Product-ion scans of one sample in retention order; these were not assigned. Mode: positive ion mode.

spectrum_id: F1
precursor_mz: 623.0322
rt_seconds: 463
m_z: [289.931,331.945,351.951,393.963,413.971,415.967,455.982,457.981,475.990,477.985,540.004,541.006,558.016,623.032]
intensity: [44,97,67,180,119,101,153,51,178,338,842,85,245,999]

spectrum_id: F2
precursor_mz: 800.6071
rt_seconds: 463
m_z: [86.068,104.081,105.083,132.078,133.081,178.088,184.055,185.057,342.237,544.367,797.527,797.627,798.590,800.607]
intensity: [7,179,14,74,10,18,244,25,8,13,7,19,40,999]

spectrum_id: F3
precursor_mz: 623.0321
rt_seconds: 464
m_z: [331.944,351.951,393.963,413.971,415.966,455.984,457.979,475.989,477.985,478.982,540.005,541.007,558.015,623.032]
intensity: [95,56,165,100,97,134,45,165,297,39,799,98,242,999]

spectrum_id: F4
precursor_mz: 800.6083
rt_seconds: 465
m_z: [86.067,104.081,132.079,178.089,184.055,185.059,361.265,472.359,544.362,797.489,797.527,797.633,798.593,800.608]
intensity: [8,171,58,19,175,15,11,14,8,7,7,16,27,999]

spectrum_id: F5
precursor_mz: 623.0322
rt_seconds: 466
m_z: [289.930,331.945,351.951,393.964,413.972,415.966,455.983,457.977,475.990,477.986,540.004,541.007,558.015,623.031]
intensity: [52,88,73,172,120,120,151,49,177,334,891,94,281,999]

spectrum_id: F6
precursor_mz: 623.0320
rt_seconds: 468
m_z: [289.931,331.946,351.953,393.963,413.971,415.966,455.984,457.978,475.990,477.985,540.004,541.006,558.015,623.032]
intensity: [52,97,80,176,104,106,164,47,181,304,810,88,278,999]

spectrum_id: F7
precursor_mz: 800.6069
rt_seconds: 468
m_z: [86.070,104.080,132.079,133.081,178.089,184.054,185.057,355.180,472.361,544.362,797.535,797.632,798.596,800.608]
intensity: [9,156,77,7,22,200,19,7,11,7,9,15,17,999]

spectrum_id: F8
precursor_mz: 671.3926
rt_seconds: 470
m_z: [262.241,311.153,325.131,337.166,339.181,353.199,355.181,356.185,357.194,371.176,528.511,546.523,669.379,671.396]
intensity: [199,367,999,237,363,188,742,233,326,233,278,363,263,518]

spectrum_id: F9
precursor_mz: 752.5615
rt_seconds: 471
m_z: [91.027,97.037,184.054,203.162,269.213,294.306,307.289,361.265,362.268,392.286,393.290,611.538,749.570,750.595]
intensity: [67,67,294,86,72,78,148,999,264,280,76,126,71,88]

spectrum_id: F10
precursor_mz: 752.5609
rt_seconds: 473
m_z: [105.043,119.059,129.030,135.094,184.054,203.163,269.213,294.301,307.290,361.265,362.268,392.286,393.290,750.579]
intensity: [77,80,84,69,246,161,77,100,134,999,292,345,101,70]

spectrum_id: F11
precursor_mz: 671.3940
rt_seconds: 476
m_z: [262.239,308.286,311.152,325.130,339.186,355.179,357.199,371.173,528.512,529.518,546.522,547.526,669.376,671.394]
intensity: [497,316,368,999,504,801,333,587,605,325,823,330,357,825]

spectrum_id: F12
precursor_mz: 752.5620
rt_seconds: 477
m_z: [119.063,133.078,135.094,161.112,184.055,203.163,269.215,294.303,307.289,361.267,362.267,392.286,611.549,750.587]
intensity: [58,65,61,61,338,108,73,125,150,999,229,272,70,81]

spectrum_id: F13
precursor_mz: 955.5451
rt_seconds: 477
m_z: [184.054,333.235,347.087,517.277,639.402,679.333,680.336,681.347,793.491,953.616,955.545]
intensity: [5,9,5,7,8,111,42,8,11,5,999]

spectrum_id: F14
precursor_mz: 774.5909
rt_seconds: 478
m_z: [104.081,132.079,133.077,161.111,175.129,184.054,185.057,186.058,259.191,307.214,333.235,731.496,772.617,774.590]
intensity: [173,64,30,34,37,674,82,41,33,33,88,38,38,999]

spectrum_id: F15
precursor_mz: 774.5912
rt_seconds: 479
m_z: [93.042,104.080,132.078,135.095,159.095,184.055,185.058,186.059,215.162,307.216,308.224,731.500,772.620,774.591]
intensity: [31,170,81,38,25,600,75,34,30,161,35,25,24,999]

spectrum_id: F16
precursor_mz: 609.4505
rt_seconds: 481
m_z: [131.062,133.079,135.094,145.080,149.111,173.113,175.128,201.145,211.131,285.210,307.217,359.251,607.395,609.450]
intensity: [228,210,299,211,298,199,261,211,207,354,999,203,223,540]

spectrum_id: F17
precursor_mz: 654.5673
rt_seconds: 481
m_z: [84.999,144.080,237.208,255.126,337.168,339.183,339.243,340.245,341.199,355.182,357.194,371.176,652.552,654.568]
intensity: [157,39,30,35,39,99,138,34,144,200,43,35,133,999]

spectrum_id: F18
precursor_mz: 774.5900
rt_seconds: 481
m_z: [104.080,132.079,147.097,163.988,178.091,184.055,185.058,186.059,307.216,731.500,732.501,771.604,772.623,774.592]
intensity: [156,73,19,24,35,646,76,26,46,31,18,22,29,999]

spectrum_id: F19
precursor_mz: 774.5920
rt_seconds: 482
m_z: [104.080,105.083,119.058,132.079,163.988,178.090,184.054,185.058,186.060,518.343,731.503,771.605,772.608,774.591]
intensity: [191,20,16,81,21,23,575,75,40,18,33,29,20,999]

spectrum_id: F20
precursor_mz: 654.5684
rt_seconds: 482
m_z: [85.000,237.206,239.221,337.169,338.177,339.185,339.243,340.247,341.199,355.178,357.197,371.175,652.555,654.566]
intensity: [131,32,34,37,61,108,150,34,97,104,33,45,130,999]

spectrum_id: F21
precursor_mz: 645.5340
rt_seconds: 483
m_z: [262.241,264.255,265.259,280.251,500.481,502.496,503.498,518.489,520.506,521.510,522.523,523.529,642.422,643.429]
intensity: [116,885,130,320,228,999,402,227,984,416,867,247,189,723]

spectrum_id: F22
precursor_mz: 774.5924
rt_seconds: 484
m_z: [104.080,105.084,132.079,163.991,178.090,184.055,185.058,186.060,518.345,731.503,732.503,771.603,772.609,774.591]
intensity: [164,18,101,18,27,634,68,24,14,30,27,18,15,999]

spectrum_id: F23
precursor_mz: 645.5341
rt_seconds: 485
m_z: [262.242,264.256,265.257,280.251,500.479,502.494,503.500,518.492,520.507,521.508,522.521,523.526,642.422,643.428]
intensity: [164,745,157,253,197,968,262,173,999,317,654,248,301,464]

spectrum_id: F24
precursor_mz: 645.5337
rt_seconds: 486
m_z: [262.242,264.255,265.260,280.251,500.479,502.495,503.498,518.491,520.506,521.510,522.522,523.525,642.422,643.427]
intensity: [220,783,208,384,234,900,548,298,999,313,922,229,278,399]

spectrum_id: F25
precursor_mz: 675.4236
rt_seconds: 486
m_z: [325.132,339.183,341.196,355.178,356.183,359.213,371.176,387.171,529.516,547.528,661.409,672.395,673.407,675.420]
intensity: [277,332,224,999,325,233,347,234,420,412,237,296,937,409]

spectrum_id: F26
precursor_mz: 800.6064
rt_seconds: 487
m_z: [86.067,104.080,105.084,132.079,133.081,178.089,184.055,185.058,361.265,472.361,544.363,797.633,800.607]
intensity: [8,186,11,79,6,20,122,17,7,13,7,6,999]

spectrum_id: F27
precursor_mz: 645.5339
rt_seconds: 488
m_z: [262.240,264.256,265.260,280.252,500.479,502.495,503.498,518.491,520.506,521.509,522.522,523.524,642.419,643.430]
intensity: [257,888,228,422,269,888,400,259,999,482,845,250,260,420]

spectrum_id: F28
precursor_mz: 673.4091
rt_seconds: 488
m_z: [262.239,308.285,339.185,355.179,356.184,357.195,371.174,528.512,529.513,546.523,547.526,670.456,671.396,673.408]
intensity: [775,269,246,743,426,398,390,722,345,999,315,398,614,513]

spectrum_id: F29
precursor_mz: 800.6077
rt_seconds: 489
m_z: [86.067,104.081,105.084,132.079,133.082,178.089,184.054,185.058,472.359,544.360,797.626,800.607]
intensity: [13,214,14,75,5,11,137,19,15,10,6,999]

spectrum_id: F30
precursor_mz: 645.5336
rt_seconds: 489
m_z: [262.240,264.256,265.259,280.250,500.477,502.495,503.499,518.490,520.507,521.511,522.522,523.524,642.423,643.431]
intensity: [180,745,157,260,283,999,327,297,886,323,628,229,218,323]

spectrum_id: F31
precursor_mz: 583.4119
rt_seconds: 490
m_z: [85.000,105.043,119.061,131.062,133.078,147.095,157.080,159.095,171.097,173.114,297.194,309.233,333.231,581.417]
intensity: [932,573,591,628,934,686,623,671,999,678,694,730,546,679]

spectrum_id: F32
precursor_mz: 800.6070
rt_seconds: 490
m_z: [104.080,105.084,132.079,133.081,178.088,184.054,185.058,333.232,334.238,472.359,490.370,544.362,797.624,800.607]
intensity: [196,11,93,9,22,133,11,16,6,10,6,10,8,999]

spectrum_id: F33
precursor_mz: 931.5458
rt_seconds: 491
m_z: [184.055,297.193,368.045,566.548,567.549,612.523,679.336,765.452,790.581,927.716,928.725,929.664,929.724,931.540]
intensity: [242,64,84,515,127,194,85,65,71,64,116,61,78,999]

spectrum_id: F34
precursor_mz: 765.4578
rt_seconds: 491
m_z: [184.055,185.058,489.241,517.275,765.457]
intensity: [999,45,34,26,227]

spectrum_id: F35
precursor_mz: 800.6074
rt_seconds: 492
m_z: [104.080,105.083,132.079,133.078,178.089,184.055,185.058,201.146,333.234,334.235,359.251,472.359,544.360,800.607]
intensity: [191,9,97,13,14,128,11,11,57,12,9,10,9,999]

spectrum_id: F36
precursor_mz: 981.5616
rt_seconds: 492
m_z: [679.333,680.333,705.347,706.357,819.502,820.507,981.560]
intensity: [73,27,32,10,9,5,999]

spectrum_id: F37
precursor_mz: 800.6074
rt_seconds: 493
m_z: [86.067,104.081,105.084,132.078,133.082,178.088,184.054,185.058,472.364,544.361,797.626,800.607]
intensity: [7,196,12,78,6,17,118,12,9,9,5,999]

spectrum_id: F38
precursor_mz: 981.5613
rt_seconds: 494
m_z: [184.054,298.174,299.193,315.189,357.194,371.175,667.382,679.346,680.330,790.578,978.603,979.593,979.675,981.559]
intensity: [54,29,40,31,35,32,30,53,36,34,31,50,35,999]

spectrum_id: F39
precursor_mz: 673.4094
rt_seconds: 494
m_z: [262.241,283.117,339.182,355.180,356.185,371.174,528.512,529.517,530.523,546.521,547.524,670.450,671.397,673.408]
intensity: [436,216,221,803,319,243,858,284,197,999,326,256,281,332]

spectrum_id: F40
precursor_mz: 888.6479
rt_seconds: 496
m_z: [104.081,184.055,482.357,483.359,502.496,510.392,518.493,520.510,521.510,701.608,702.616,870.589,870.633,888.645]
intensity: [563,620,305,123,139,370,112,258,131,290,187,117,134,999]

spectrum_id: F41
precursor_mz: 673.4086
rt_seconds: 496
m_z: [262.241,308.283,339.184,355.177,356.186,357.195,371.177,528.510,529.518,530.527,546.522,547.525,671.399,673.413]
intensity: [450,210,281,482,133,161,196,775,297,150,999,230,372,233]

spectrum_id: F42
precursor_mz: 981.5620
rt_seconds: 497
m_z: [147.095,184.055,267.163,337.168,355.184,371.177,623.404,653.315,654.315,731.361,819.510,978.634,979.645,981.562]
intensity: [18,42,17,35,20,23,17,19,18,63,21,19,26,999]

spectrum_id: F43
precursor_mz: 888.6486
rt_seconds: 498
m_z: [104.080,184.056,305.969,482.355,483.362,502.495,510.393,511.393,520.505,521.508,701.610,702.614,886.596,888.647]
intensity: [515,408,79,278,85,131,253,98,176,77,273,157,80,999]

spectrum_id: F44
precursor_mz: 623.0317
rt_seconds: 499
m_z: [289.931,331.944,351.951,393.964,413.971,415.966,455.983,457.980,475.990,477.986,540.004,541.007,558.016,623.033]
intensity: [51,107,65,172,105,116,155,51,174,322,817,96,283,999]

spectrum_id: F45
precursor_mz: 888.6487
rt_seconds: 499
m_z: [104.080,184.054,313.266,482.361,483.359,510.387,520.509,521.516,701.612,702.613,870.592,870.644,886.592,888.648]
intensity: [435,433,103,257,100,259,220,88,273,121,82,110,122,999]

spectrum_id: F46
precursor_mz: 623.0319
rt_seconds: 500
m_z: [331.944,351.952,353.946,393.964,413.970,415.967,455.984,457.977,475.990,477.986,540.004,541.005,558.016,623.032]
intensity: [105,56,44,193,117,115,144,49,172,300,842,90,269,999]

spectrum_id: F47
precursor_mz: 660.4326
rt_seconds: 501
m_z: [327.184,341.198,342.203,343.180,343.218,355.179,357.195,371.175,372.179,373.190,657.413,657.575,658.421,660.432]
intensity: [67,186,74,93,102,212,160,275,71,112,322,74,162,999]

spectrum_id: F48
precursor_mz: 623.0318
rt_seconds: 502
m_z: [289.932,331.944,351.953,393.964,413.972,415.967,455.984,457.978,475.990,477.985,540.004,541.005,558.016,623.032]
intensity: [50,95,63,167,108,105,165,55,168,290,821,114,262,999]

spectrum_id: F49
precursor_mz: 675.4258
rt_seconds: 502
m_z: [325.130,339.185,355.181,356.187,371.175,373.189,389.187,529.514,530.527,547.526,548.538,672.403,673.408,675.426]
intensity: [308,268,381,164,260,255,186,350,181,371,213,245,391,999]

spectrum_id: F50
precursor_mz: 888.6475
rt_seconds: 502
m_z: [104.080,184.055,207.980,368.041,375.281,482.357,510.389,511.392,520.508,701.606,702.613,870.633,886.599,888.651]
intensity: [452,355,75,100,75,303,221,111,201,259,133,114,143,999]

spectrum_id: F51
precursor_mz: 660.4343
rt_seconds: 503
m_z: [264.258,327.219,339.183,341.200,343.182,355.179,356.182,357.198,371.175,372.180,373.191,657.417,658.420,660.434]
intensity: [137,192,328,336,324,398,136,376,999,261,148,697,424,579]

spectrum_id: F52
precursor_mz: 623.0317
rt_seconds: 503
m_z: [309.208,331.944,351.952,393.963,413.972,415.966,455.982,457.979,475.991,477.985,540.004,541.008,558.015,623.032]
intensity: [66,99,74,193,126,109,168,53,196,333,837,85,266,999]

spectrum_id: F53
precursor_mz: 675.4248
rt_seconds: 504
m_z: [262.240,325.129,337.167,339.184,341.201,355.180,357.198,371.175,529.516,530.530,547.526,548.534,673.416,675.424]
intensity: [146,144,204,158,172,342,154,271,205,172,309,187,291,999]

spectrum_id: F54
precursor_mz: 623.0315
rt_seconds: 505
m_z: [289.931,331.944,351.951,353.947,393.964,413.972,415.966,455.982,475.990,477.985,540.004,541.006,558.015,623.031]
intensity: [57,99,79,52,176,106,108,170,180,296,820,95,267,999]

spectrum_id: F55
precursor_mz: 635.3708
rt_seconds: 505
m_z: [321.172,337.168,338.171,339.176,355.180,635.370]
intensity: [48,999,249,29,23,100]

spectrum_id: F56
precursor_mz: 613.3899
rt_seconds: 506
m_z: [147.094,163.055,175.053,243.122,297.192,299.189,323.187,329.231,339.180,597.406,610.429,610.506,611.430,611.508]
intensity: [206,350,129,143,186,196,148,183,190,140,477,999,498,472]

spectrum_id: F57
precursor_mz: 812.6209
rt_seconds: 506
m_z: [184.055,185.057,794.609,795.612]
intensity: [999,61,69,70]

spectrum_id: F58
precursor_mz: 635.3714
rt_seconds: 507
m_z: [161.113,315.186,322.177,329.233,337.168,338.172,339.181,355.180,356.183,357.183,632.414,632.462,633.426,635.369]
intensity: [55,54,59,73,999,327,86,491,544,88,102,68,134,119]

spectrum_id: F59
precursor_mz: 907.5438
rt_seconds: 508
m_z: [104.080,184.055,207.983,313.263,390.026,651.305,652.302,659.364,660.365,661.372,745.487,746.494,851.564,907.544]
intensity: [16,12,10,9,10,34,10,67,27,12,16,8,8,999]

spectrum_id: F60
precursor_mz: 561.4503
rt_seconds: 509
m_z: [95.057,121.077,133.078,145.078,147.095,213.149,231.159,257.238,305.201,310.299,313.263,314.268,439.277,559.388]
intensity: [71,83,260,85,160,212,306,65,123,129,999,194,71,98]

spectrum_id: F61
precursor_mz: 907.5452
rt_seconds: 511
m_z: [104.081,132.077,184.055,207.980,538.523,698.421,767.473,768.477,769.465,851.562,852.553,904.618,905.586,907.546]
intensity: [195,77,140,114,153,74,807,271,89,224,77,90,82,999]

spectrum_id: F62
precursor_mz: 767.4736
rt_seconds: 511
m_z: [184.055,185.058,321.305,491.258,492.262,517.275,518.278,767.474]
intensity: [999,52,32,120,32,78,24,616]

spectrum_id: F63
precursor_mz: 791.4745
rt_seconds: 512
m_z: [132.079,146.959,184.054,243.069,515.259,516.262,517.276,518.278,607.512,731.496,732.506,788.605,789.604,791.473]
intensity: [32,48,556,31,171,43,155,56,31,100,36,117,55,999]

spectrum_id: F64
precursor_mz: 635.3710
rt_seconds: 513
m_z: [321.173,322.176,323.178,337.168,338.173,339.183,340.187,355.180,632.438,633.152,633.440,635.369]
intensity: [999,277,31,314,73,88,22,22,22,100,20,70]

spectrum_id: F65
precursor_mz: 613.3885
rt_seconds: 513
m_z: [119.062,147.094,163.055,177.072,199.097,253.182,297.174,299.190,315.187,355.059,357.195,610.425,610.513,611.429]
intensity: [125,127,294,112,88,96,232,329,133,100,113,181,154,999]

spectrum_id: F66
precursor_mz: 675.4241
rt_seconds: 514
m_z: [163.053,175.091,232.127,264.257,343.178,355.179,356.183,371.172,449.261,450.266,548.537,658.420,673.421,675.424]
intensity: [86,113,225,77,125,999,207,106,286,84,87,91,91,189]

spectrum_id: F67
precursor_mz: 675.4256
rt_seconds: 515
m_z: [163.054,232.127,264.255,343.179,355.180,356.183,371.176,449.261,450.263,529.516,530.527,548.538,673.437,675.429]
intensity: [110,258,103,133,999,245,111,337,118,114,115,127,121,227]

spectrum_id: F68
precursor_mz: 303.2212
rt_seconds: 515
m_z: [95.058,105.045,107.059,119.061,121.077,131.062,133.079,135.093,145.079,147.095,159.095,163.092,175.092,227.164]
intensity: [440,514,691,560,454,376,806,397,375,571,999,420,751,458]

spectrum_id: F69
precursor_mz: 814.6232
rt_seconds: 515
m_z: [184.054,185.057,591.495,794.608,795.612,812.616,814.623]
intensity: [999,52,48,71,35,21,451]

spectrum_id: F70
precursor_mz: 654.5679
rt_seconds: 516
m_z: [84.999,144.080,163.056,243.121,297.172,314.199,339.185,339.243,355.179,356.214,357.216,371.176,637.406,654.566]
intensity: [106,43,35,29,30,36,58,129,194,424,96,74,36,999]

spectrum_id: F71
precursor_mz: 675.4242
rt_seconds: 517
m_z: [163.054,262.240,264.255,341.197,355.178,356.185,357.196,371.173,529.513,530.526,547.529,548.535,673.424,675.425]
intensity: [255,319,462,295,999,252,280,261,373,503,250,550,512,638]

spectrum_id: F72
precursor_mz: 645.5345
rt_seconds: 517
m_z: [262.240,264.256,280.252,339.183,341.200,500.476,502.495,503.498,518.491,520.504,521.510,522.521,642.544,643.434]
intensity: [74,200,142,84,73,119,248,111,143,244,92,124,74,999]

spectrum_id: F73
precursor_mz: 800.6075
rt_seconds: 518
m_z: [86.068,104.080,105.084,132.079,133.081,178.088,184.055,185.058,472.359,544.361,798.541,800.608]
intensity: [9,220,12,92,6,21,66,7,11,8,6,999]

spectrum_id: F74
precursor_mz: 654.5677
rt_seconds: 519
m_z: [85.000,144.079,237.207,239.223,338.175,339.185,339.244,340.250,341.198,355.181,356.206,371.176,516.476,654.567]
intensity: [121,35,39,40,41,52,109,31,34,104,37,72,35,999]

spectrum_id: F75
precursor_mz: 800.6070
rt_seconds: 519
m_z: [86.068,104.080,105.084,132.079,133.082,178.088,184.054,185.058,472.360,544.360,800.607]
intensity: [7,205,10,82,6,18,68,8,10,9,999]

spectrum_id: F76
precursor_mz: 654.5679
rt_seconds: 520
m_z: [84.999,311.210,325.133,337.167,338.177,339.184,339.244,340.248,355.179,356.185,371.176,516.471,640.373,654.568]
intensity: [125,44,31,32,30,79,71,34,496,57,42,30,31,999]

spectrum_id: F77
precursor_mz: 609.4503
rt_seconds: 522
m_z: [119.062,133.079,145.078,159.094,161.112,171.097,173.113,241.181,259.192,333.232,355.180,356.182,607.397,609.449]
intensity: [298,252,225,294,370,250,244,443,274,661,999,211,345,796]

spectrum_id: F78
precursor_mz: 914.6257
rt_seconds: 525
m_z: [104.081,184.054,257.211,274.241,275.225,280.252,394.325,510.390,554.492,572.504,573.505,910.719,911.720,912.725]
intensity: [615,312,592,322,315,626,406,424,860,682,297,592,999,451]

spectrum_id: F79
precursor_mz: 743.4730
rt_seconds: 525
m_z: [184.055,185.059,491.258,493.273,681.487,682.485,740.553,741.564,743.474]
intensity: [999,53,66,55,46,21,41,39,390]

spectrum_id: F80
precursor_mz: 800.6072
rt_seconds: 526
m_z: [86.068,104.080,105.084,132.078,133.081,178.088,184.055,185.059,472.359,544.364,798.537,800.608]
intensity: [7,193,8,90,8,20,66,5,12,10,5,999]

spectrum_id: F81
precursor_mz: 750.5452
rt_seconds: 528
m_z: [147.095,184.055,294.304,307.288,330.268,355.183,359.251,360.255,361.266,362.269,392.286,609.524,613.555,614.558]
intensity: [96,652,129,173,112,123,725,242,568,131,399,93,999,214]

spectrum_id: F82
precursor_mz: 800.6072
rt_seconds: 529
m_z: [86.068,104.081,105.084,132.079,133.082,178.089,184.055,185.058,472.362,544.363,798.539,800.607]
intensity: [8,194,9,81,5,16,66,7,12,7,7,999]

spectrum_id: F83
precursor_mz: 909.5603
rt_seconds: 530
m_z: [104.081,184.055,313.267,653.314,654.319,659.363,660.366,747.505,851.556,909.560]
intensity: [8,7,6,22,9,57,19,6,6,999]

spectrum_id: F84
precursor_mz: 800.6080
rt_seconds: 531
m_z: [86.068,104.081,105.084,132.079,133.082,178.089,184.055,185.057,472.361,544.363,798.539,800.607]
intensity: [7,200,12,89,7,18,63,5,8,9,8,999]

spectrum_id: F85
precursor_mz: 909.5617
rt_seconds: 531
m_z: [104.079,184.054,207.980,653.316,654.317,659.362,660.361,679.460,680.468,747.509,851.561,906.609,907.744,909.560]
intensity: [23,19,15,32,10,54,31,10,12,11,14,10,11,999]

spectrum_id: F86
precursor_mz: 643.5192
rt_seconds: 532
m_z: [262.239,263.243,264.255,280.251,325.204,339.184,500.480,501.485,502.495,518.490,519.493,520.505,640.517,641.417]
intensity: [628,128,130,280,119,103,967,358,194,999,432,197,80,117]

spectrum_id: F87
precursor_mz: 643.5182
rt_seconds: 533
m_z: [262.240,263.243,264.254,280.252,281.255,334.302,500.479,501.482,502.492,518.490,519.494,520.501,625.506,641.421]
intensity: [652,136,49,256,58,41,931,358,102,999,389,110,40,48]

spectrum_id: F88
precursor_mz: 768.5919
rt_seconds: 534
m_z: [124.975,184.055,185.057,321.306,339.279,493.275,517.277,518.282,625.519,626.524,766.576,768.593]
intensity: [20,999,55,34,29,70,62,21,172,76,31,50]

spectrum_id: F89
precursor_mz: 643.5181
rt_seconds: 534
m_z: [245.212,256.251,262.240,263.243,280.252,281.255,334.301,500.480,501.483,502.488,518.491,519.494,520.498,625.507]
intensity: [36,38,665,137,250,52,42,999,376,70,977,376,70,42]

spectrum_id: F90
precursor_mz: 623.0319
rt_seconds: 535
m_z: [262.240,289.932,331.945,351.951,393.965,413.971,415.966,455.985,475.989,477.986,540.004,541.005,558.014,623.032]
intensity: [43,58,82,60,166,118,98,151,149,321,820,93,239,999]

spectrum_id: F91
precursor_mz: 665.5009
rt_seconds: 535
m_z: [129.979,147.992,329.104,357.099,358.101,389.128,538.518,540.473,541.476,542.481,558.484,559.487,560.495,665.500]
intensity: [128,868,301,261,67,243,132,849,306,64,886,331,65,999]

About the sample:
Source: Sarcophyton glaucum
Instrument: maXis
Study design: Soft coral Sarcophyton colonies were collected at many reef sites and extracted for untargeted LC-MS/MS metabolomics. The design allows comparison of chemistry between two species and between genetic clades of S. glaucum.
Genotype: clade D
Latitude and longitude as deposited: 7.70 N, 134.56 E
Extract: dichloromethane-methanol (1:1)
Material: soft coral tissue, dried
Method: C18 reverse phase, ESI positive, maXis
Project: Sarcophyton coral samples from Palau
